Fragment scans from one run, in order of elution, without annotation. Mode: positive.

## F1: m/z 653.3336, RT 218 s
    597.218	999
    541.156	807
    447.171	215
    353.000	199
    409.058	188
    329.108	168
    597.287	130
    369.176	127
    485.095	117
    369.194	102
    597.261	97
    181.029	89
    99.028	40

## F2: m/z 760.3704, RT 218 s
    704.312	999
    760.374	641
    648.264	213
    486.144	138
    163.112	134
    592.181	88
    219.176	41
    656.163	36
    648.239	35
    542.211	32
    184.072	28

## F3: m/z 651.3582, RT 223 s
    651.355	999
    595.290	241
    353.185	136
    195.036	121
    539.241	86
    457.360	66
    165.030	44
    591.262	31
    595.265	8
    116.962	7
    253.099	5

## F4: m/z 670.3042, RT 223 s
    653.284	999
    597.211	318
    541.151	173
    653.325	114
    670.308	39

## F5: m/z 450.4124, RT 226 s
    450.416	999
    347.316	927
    433.149	448
    151.096	380
    329.308	293
    59.070	279
    433.388	224
    433.369	168
    415.378	110
    285.275	45
    57.073	41

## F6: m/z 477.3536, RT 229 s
    435.168	999
    229.005	799
    183.041	363
    195.037	346
    379.104	225
    165.029	212
    417.210	202
    417.151	202
    435.199	172
    417.341	135
    268.143	81
    441.078	69
    183.055	67
    394.233	66
    117.009	36
    417.363	34
    59.064	25
    165.091	21
    161.056	21

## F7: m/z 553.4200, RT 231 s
    553.424	999
    489.468	132
    535.459	92
    59.064	90
    231.212	60
    274.190	49
    493.368	44
    449.026	42
    499.448	28

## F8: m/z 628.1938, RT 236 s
    371.102	999
    355.069	973
    628.197	767
    445.121	293
    223.062	235
    281.051	229
    341.019	183
    267.001	177
    429.089	135
    593.163	91
    297.084	89
    611.164	69
    241.074	53
    207.033	49
    389.113	48
    369.937	38
    147.066	31
    73.049	30
    285.013	24
    568.273	22
    207.044	22

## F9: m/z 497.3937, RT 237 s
    497.395	999
    59.063	141
    59.072	89
    59.084	17

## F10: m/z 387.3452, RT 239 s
    369.336	999
    369.040	703
    195.035	565
    387.342	535
    85.067	486
    116.967	213
    193.020	197
    173.130	190
    327.079	157
    285.284	122
    267.271	110
    156.997	109
    193.058	107
    339.336	106
    195.057	101
    193.035	100
    109.099	75
    59.067	67
    83.092	53
    71.085	41
    137.129	34
    228.096	22

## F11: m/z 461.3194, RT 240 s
    461.322	999
    195.035	153
    400.964	55
    116.970	30

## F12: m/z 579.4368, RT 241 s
    561.484	999
    561.503	706
    562.477	690
    543.469	475
    67.068	238
    403.366	234
    525.469	200
    273.092	192
    195.034	162
    544.477	136
    538.348	118

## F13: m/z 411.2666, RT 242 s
    217.018	999
    411.266	316
    175.015	213
    355.202	179
    149.024	134
    231.076	83
    231.092	29
    355.221	24

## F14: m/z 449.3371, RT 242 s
    449.335	999
    59.065	966
    116.967	164
    196.041	131
    59.090	36

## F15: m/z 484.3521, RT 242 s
    411.267	999
    355.203	815
    484.350	349
    175.014	138
    175.028	84
    231.086	32
    195.040	30

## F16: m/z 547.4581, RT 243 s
    530.430	999
    547.466	183
    292.198	114
    427.007	57
    195.038	38
    209.133	30

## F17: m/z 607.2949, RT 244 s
    413.266	999
    217.017	555
    195.035	70
    413.060	26
    371.061	24

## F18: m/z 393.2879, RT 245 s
    149.023	999
    150.028	426
    376.261	263
    195.035	246
    151.029	206
    281.168	152
    261.150	146
    167.034	105
    217.016	100
    196.035	76
    71.088	57
    57.076	41
    219.195	40
    232.981	21

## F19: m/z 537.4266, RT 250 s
    537.419	999
    477.327	332
    195.037	118
    519.473	116
    477.223	111
    59.063	81
    207.195	49

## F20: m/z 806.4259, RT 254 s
    806.425	999
    748.380	181
    184.073	52
    59.065	33
    762.449	26
    750.453	25
    747.453	25
    629.436	17
    612.193	17
    59.070	9
    195.038	6

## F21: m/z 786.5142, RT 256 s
    786.520	999
    184.072	355
    768.472	31
    768.558	31
    59.065	25
    332.168	20
    208.001	16
    726.386	15
    592.432	13

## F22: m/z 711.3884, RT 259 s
    711.391	999
    59.064	63
    653.349	47
    652.440	29
    59.078	25
    651.401	17
    622.432	17
    528.427	16
    484.038	10
    653.516	9

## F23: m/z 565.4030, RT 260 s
    371.054	999
    195.036	254
    565.404	217
    329.007	131
    310.997	56
    116.968	38
    268.950	27
    353.044	26

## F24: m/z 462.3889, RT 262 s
    462.392	999
    444.386	914
    420.343	546
    444.352	405
    166.086	160
    178.060	132
    445.369	105
    341.016	92
    149.061	91
    151.073	61
    433.361	52
    179.069	33

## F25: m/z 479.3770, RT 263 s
    479.372	999
    461.371	494
    403.321	193
    419.351	165
    405.297	62
    402.372	62
    355.066	58
    372.100	30

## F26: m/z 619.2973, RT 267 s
    619.294	999
    507.166	180
    563.232	122
    277.102	49
    223.049	46
    335.185	36
    269.187	34
    271.207	30
    333.162	30
    279.114	24
    601.008	23
    396.696	16
    297.143	14
    211.120	12
    279.133	10
    143.084	10
    558.859	10
    243.176	10
    451.121	9
    451.097	9
    427.002	8
    244.995	6
    235.054	6
    217.016	6

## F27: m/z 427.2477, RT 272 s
    427.253	999
    179.002	373
    164.986	245
    147.118	165
    232.984	91
    217.020	79
    247.066	59
    232.998	54
    194.995	46
    261.087	34
    233.102	32
    128.062	32
    159.089	27
    59.064	22
    261.071	19
    148.886	17
    132.092	16
    247.059	11
    176.986	9
    147.023	9
    117.009	8

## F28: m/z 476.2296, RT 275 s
    420.166	999
    476.227	497
    417.161	264
    419.163	259
    147.021	171
    363.103	101
    149.031	72
    364.096	67
    231.009	67
    223.050	53
    307.032	51
    335.181	48
    148.025	36
    167.038	34
    362.099	34

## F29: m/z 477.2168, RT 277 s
    417.159	999
    335.178	653
    361.098	420
    279.116	345
    271.205	211
    215.145	177
    305.032	150
    223.051	149
    241.063	88
    287.041	82
    147.115	76
    343.101	67
    57.072	59
    193.040	40
    209.073	28
    205.040	28
    159.080	27
    417.197	25
    243.177	23
    197.140	20

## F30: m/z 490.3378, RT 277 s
    417.257	999
    473.323	804
    361.192	556
    249.068	386
    305.130	337
    432.116	54
    84.084	24

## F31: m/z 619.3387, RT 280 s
    509.182	999
    184.081	343
    397.065	252
    191.045	175

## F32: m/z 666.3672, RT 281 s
    621.311	999
    666.369	918
    509.185	111
    565.249	86
    453.125	35
    433.155	34
    335.177	26
    279.115	24

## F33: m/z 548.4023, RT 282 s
    548.407	999
    530.406	184
    376.392	168
    394.399	137
    530.384	116
    474.371	81
    394.416	51
    205.045	24
    247.244	18
    223.046	17
    331.240	10

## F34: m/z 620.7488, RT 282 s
    509.185	999
    565.247	817
    335.178	293
    453.123	271
    279.113	156
    271.206	139
    223.053	114
    397.059	100
    433.154	60
    215.146	50
    377.091	47
    241.192	42
    305.153	27
    159.082	25
    415.141	23
    205.040	21

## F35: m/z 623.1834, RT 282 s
    511.192	999
    567.255	876
    510.190	804
    566.252	437
    455.129	277
    454.127	255
    223.051	214
    509.188	165
    280.118	163
    224.055	162
    279.114	156
    336.182	156
    335.177	116
    453.123	102
    272.211	101
    337.184	100
    434.157	90
    435.161	88
    281.120	88
    271.206	86
    273.213	78
    225.058	66
    215.143	59
    216.147	55
    398.065	54
    621.350	42
    433.158	42
    399.068	39
    565.252	38
    378.097	36
    298.130	27
    244.997	27
    297.125	26

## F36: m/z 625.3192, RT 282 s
    625.323	999
    565.248	785
    509.187	257
    569.258	150
    513.196	119
    512.195	113
    453.123	83
    568.254	66
    223.052	63
    335.177	57
    511.192	44
    457.135	41
    225.057	37
    279.111	36
    271.206	29
    456.133	27
    281.119	25
    455.133	25
    437.168	22
    280.119	21
    243.175	21
    224.055	21
    215.141	21
    226.069	18
    282.122	18
    337.181	17
    224.069	17
    237.083	17
    338.188	16
    563.459	16

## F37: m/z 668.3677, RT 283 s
    668.377	999
    623.316	940
    627.323	853
    645.339	144
    511.192	122
    510.190	114
    622.313	93
    455.121	78
    567.252	72
    666.285	57
    622.339	46
    335.181	27
    509.186	25
    566.250	23
    359.196	21
    430.083	20

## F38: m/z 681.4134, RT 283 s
    621.312	999
    565.249	564
    509.186	519
    453.125	186
    335.178	175
    279.115	125
    271.206	105
    223.052	90
    215.143	40
    622.370	37
    619.343	37
    397.060	35

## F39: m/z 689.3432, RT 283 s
    509.185	999
    689.352	730
    453.125	661
    223.052	263
    279.115	255
    565.249	198
    271.207	192
    335.179	172
    397.058	162
    621.309	141
    69.046	138
    215.142	84
    297.125	62
    241.064	58
    507.556	50
    159.081	48
    213.162	48
    565.271	41
    243.172	40
    451.675	31
    321.031	26
    193.042	26
    277.131	24
    205.042	24

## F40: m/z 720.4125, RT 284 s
    720.416	999
    184.074	132
    100.113	111
    621.310	86
    621.346	41
    660.287	31
    622.184	29
    185.077	16
    100.130	15
    644.299	13
    279.008	12
    368.104	10
    604.194	9
    326.093	8
    83.087	7
    386.105	7

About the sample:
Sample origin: Homo sapiens
Sample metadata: method: QTOF positive mode; material: plasma
Project: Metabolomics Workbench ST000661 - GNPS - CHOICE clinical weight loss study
